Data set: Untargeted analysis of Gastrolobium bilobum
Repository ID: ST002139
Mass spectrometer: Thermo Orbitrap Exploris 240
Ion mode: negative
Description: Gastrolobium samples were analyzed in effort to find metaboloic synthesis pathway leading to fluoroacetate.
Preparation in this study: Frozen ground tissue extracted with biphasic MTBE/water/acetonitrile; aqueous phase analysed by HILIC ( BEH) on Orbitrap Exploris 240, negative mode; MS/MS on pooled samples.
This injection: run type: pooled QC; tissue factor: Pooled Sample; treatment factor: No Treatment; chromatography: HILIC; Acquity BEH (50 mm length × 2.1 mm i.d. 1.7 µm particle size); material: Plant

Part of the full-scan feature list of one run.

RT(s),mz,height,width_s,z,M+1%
27,60.475,9.6e4,3,-,-
27,296.934,8.4e4,1,-,-
27,252.916,8.1e4,6,-,-
27,385.848,1.8e5,5,-,-
27,332.895,1.7e5,7,-,-
27,187.861,7.9e4,1,-,-
27,405.037,1.6e5,7,-,-
27,214.887,7.8e4,2,-,-
27,75.009,6.6e4,4,-,-
27,248.885,9.8e4,2,-,-
27,321.167,7.8e4,1,-,-
28,311.857,2.6e5,7,-,-
28,164.938,1.2e5,3,-,-
28,220.927,9.8e4,5,-,-
28,261.893,5.7e4,3,-,-
28,313.935,9.2e4,4,-,-
28,428.845,6.3e4,2,-,-
28,60.975,6.3e4,1,-,-
28,416.820,6.2e4,1,-,-
28,246.895,3.6e5,7,-,-
28,326.110,1.2e5,2,-,-
28,129.976,6.9e4,1,-,-
28,174.041,6.4e4,2,-,-
28,68.996,5.5e4,1,-,-
28,136.892,1.7e5,7,-,-
28,246.927,1.2e5,7,-,-
28,195.900,8.6e4,2,-,-
28,266.912,2.0e5,6,-,-
28,242.907,8.4e4,2,-,-
28,333.899,7.7e4,2,-,-
28,124.987,7.5e4,3,-,-
29,450.199,5.4e5,2,1,19
29,337.879,2.7e5,6,-,-
29,431.192,1.1e5,2,-,-
29,435.188,9.5e4,2,-,-
29,288.911,2.6e5,7,-,-
29,394.172,1.7e5,1,-,-
29,352.992,1.0e5,6,-,-
29,294.042,6.7e4,1,-,-
29,336.866,6.4e4,2,-,-
29,163.897,1.5e5,5,-,-
29,60.475,8.5e4,1,-,-
29,236.953,5.9e4,1,-,-
29,299.892,1.8e5,2,-,-
29,338.875,1.3e5,3,-,-
29,142.929,8.5e4,15,-,-
29,219.919,8.2e4,1,-,-
29,251.890,6.4e4,1,-,-
29,148.970,1.2e5,2,-,-
29,191.056,7.1e4,2,-,-
29,278.068,1.5e5,2,-,-
29,227.060,1.3e5,4,-,-
29,287.089,4.6e5,3,1,14
29,194.906,3.1e5,6,-,-
29,163.929,9.5e4,2,-,-
29,66.010,7.7e4,1,-,-
29,201.906,6.6e4,6,-,-
30,226.909,1.9e5,4,-,-
30,319.889,1.3e5,2,-,-
30,283.989,9.7e4,5,-,-
30,246.864,9.3e4,5,-,-
30,247.917,3.0e5,7,-,-
30,115.921,1.7e5,6,-,-
30,290.070,1.5e5,6,-,-
30,244.904,1.1e5,6,-,-
30,207.906,9.8e4,6,-,-
30,135.895,7.4e4,3,-,-
30,425.135,6.5e4,2,-,-
30,432.188,2.0e5,2,-,-
30,261.874,1.2e5,6,-,-
30,241.083,1.2e5,2,-,-
30,231.943,5.9e5,7,-,-
30,159.919,2.1e5,6,-,-
30,243.916,1.3e5,2,-,-
30,400.118,1.1e5,1,-,-
30,204.932,1.1e5,7,-,-
30,189.077,8.6e4,1,-,-
30,237.036,6.4e4,1,-,-
30,504.172,6.2e4,1,-,-
30,169.021,1.6e5,5,-,-
30,316.921,1.5e5,2,-,-
30,387.843,8.2e4,1,-,-
30,228.905,6.3e4,2,-,-
30,348.869,5.8e4,2,-,-
30,134.895,4.8e5,7,-,-
30,232.859,9.1e4,3,-,-
30,448.110,1.0e5,2,-,-
31,223.872,3.9e5,7,-,-
31,225.870,1.1e5,3,-,-
31,316.909,1.0e5,6,-,-
31,389.798,6.2e4,1,-,-
31,119.908,5.8e4,2,-,-
31,474.041,5.8e4,1,-,-
31,292.896,9.1e4,4,-,-
31,294.076,5.0e4,2,-,-
31,222.830,2.6e5,1,-,-
31,224.827,2.4e5,1,-,-
31,284.838,1.4e5,2,-,-
31,197.852,9.2e4,2,-,-
31,201.077,8.4e4,1,-,-
